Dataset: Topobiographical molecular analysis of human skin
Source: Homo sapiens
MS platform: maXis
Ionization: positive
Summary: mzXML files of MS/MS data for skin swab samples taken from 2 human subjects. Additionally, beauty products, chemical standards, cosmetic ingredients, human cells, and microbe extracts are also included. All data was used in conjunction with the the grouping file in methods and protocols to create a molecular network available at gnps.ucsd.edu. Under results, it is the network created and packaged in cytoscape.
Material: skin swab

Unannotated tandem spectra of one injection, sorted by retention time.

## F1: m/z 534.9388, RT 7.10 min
m/z:
95.084, 133.084, 188.066, 221.137, 284.239, 325.192, 337.098, 339.714, 342.196, 381.180, 428.257, 437.276, 439.754, 467.358, 526.871, 531.860, 532.369, 532.891
Abund:
44, 46, 44, 54, 47, 49, 63, 44, 44, 44, 54, 100, 76, 44, 80, 92, 69, 66

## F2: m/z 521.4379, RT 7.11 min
m/z:
102.068, 133.086, 144.080, 177.113, 285.280, 333.194, 334.198, 339.735, 371.789, 406.248, 414.764, 415.266, 512.873, 513.373, 513.876, 514.368, 515.349, 515.850
Abund:
6, 18, 6, 7, 7, 5, 5, 6, 9, 8, 7, 9, 100, 50, 31, 5, 37, 21

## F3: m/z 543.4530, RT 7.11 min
m/z:
102.071, 133.086, 177.113, 261.118, 273.183, 307.273, 330.246, 337.101, 394.796, 413.282, 473.200, 534.885, 535.389, 535.887, 537.360, 537.862, 538.362, 541.389
Abund:
22, 59, 39, 21, 21, 22, 21, 37, 21, 23, 21, 100, 90, 43, 44, 32, 35, 29

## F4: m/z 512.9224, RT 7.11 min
m/z:
102.065, 133.088, 177.116, 221.137, 242.253, 265.168, 285.273, 297.240, 323.184, 330.253, 406.248, 414.760, 417.242, 497.379, 504.338, 504.870, 509.829, 511.316
Abund:
34, 49, 61, 64, 45, 41, 47, 34, 35, 37, 74, 100, 62, 41, 67, 39, 53, 44

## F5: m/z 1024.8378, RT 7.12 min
m/z:
133.086, 141.076, 166.997, 207.115, 229.115, 256.978, 279.112, 283.137, 307.109, 315.221, 351.195, 403.199, 490.816, 512.312, 589.239, 684.451, 742.234, 858.994
Abund:
81, 96, 92, 88, 88, 96, 81, 77, 77, 81, 81, 85, 81, 100, 92, 92, 96, 100

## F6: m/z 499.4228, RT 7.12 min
m/z:
111.117, 133.086, 221.138, 285.284, 327.761, 333.188, 384.236, 384.737, 393.253, 395.225, 482.338, 490.858, 491.361, 491.862, 492.359, 493.338, 493.836, 494.339
Abund:
4, 16, 5, 7, 7, 6, 10, 5, 10, 6, 5, 100, 54, 22, 7, 35, 17, 10

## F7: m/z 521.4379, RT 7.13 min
m/z:
133.084, 149.129, 177.110, 208.139, 221.141, 231.148, 369.234, 377.221, 417.234, 474.329, 491.353, 512.873, 512.951, 513.373, 513.883, 515.347, 515.851, 516.361
Abund:
25, 9, 38, 10, 9, 9, 9, 10, 10, 11, 17, 100, 11, 69, 31, 36, 26, 10

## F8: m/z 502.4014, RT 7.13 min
m/z:
133.084, 199.124, 243.151, 285.279, 329.305, 392.746, 395.223, 490.857, 491.357, 491.858, 492.360, 493.335, 493.837, 494.341, 499.372, 499.872, 500.372, 500.873
Abund:
27, 12, 11, 19, 10, 25, 19, 91, 95, 30, 13, 76, 87, 25, 100, 100, 28, 21

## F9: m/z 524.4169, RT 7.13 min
m/z:
117.092, 122.066, 221.146, 232.131, 304.196, 307.266, 365.146, 414.764, 512.868, 513.369, 515.350, 515.848, 516.354, 521.379, 521.883, 522.037, 522.391, 522.880
Abund:
19, 18, 18, 18, 18, 27, 19, 23, 81, 70, 37, 25, 25, 100, 97, 27, 57, 24

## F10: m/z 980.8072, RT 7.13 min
m/z:
184.122, 201.124, 215.087, 221.150, 238.164, 259.098, 297.139, 329.303, 331.204, 337.913, 395.404, 655.343, 680.312, 750.430, 883.590, 960.527, 963.687, 977.907
Abund:
56, 59, 56, 67, 69, 62, 72, 82, 59, 62, 54, 56, 59, 56, 72, 54, 100, 56

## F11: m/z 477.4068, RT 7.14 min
m/z:
102.068, 133.086, 254.140, 285.280, 362.222, 362.720, 370.733, 371.729, 373.215, 460.834, 468.845, 469.346, 469.844, 470.350, 471.322, 471.823, 472.329
Abund:
6, 12, 4, 5, 12, 4, 7, 6, 4, 4, 100, 48, 15, 4, 47, 27, 7

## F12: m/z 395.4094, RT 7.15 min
m/z:
95.086, 105.070, 106.072, 121.101, 128.062, 133.103, 145.100, 147.117, 157.101, 159.116, 160.122, 199.146, 241.195, 255.210, 275.271, 289.285, 299.266, 315.303
Abund:
34, 42, 31, 34, 32, 100, 69, 61, 33, 88, 47, 33, 58, 42, 34, 37, 38, 34
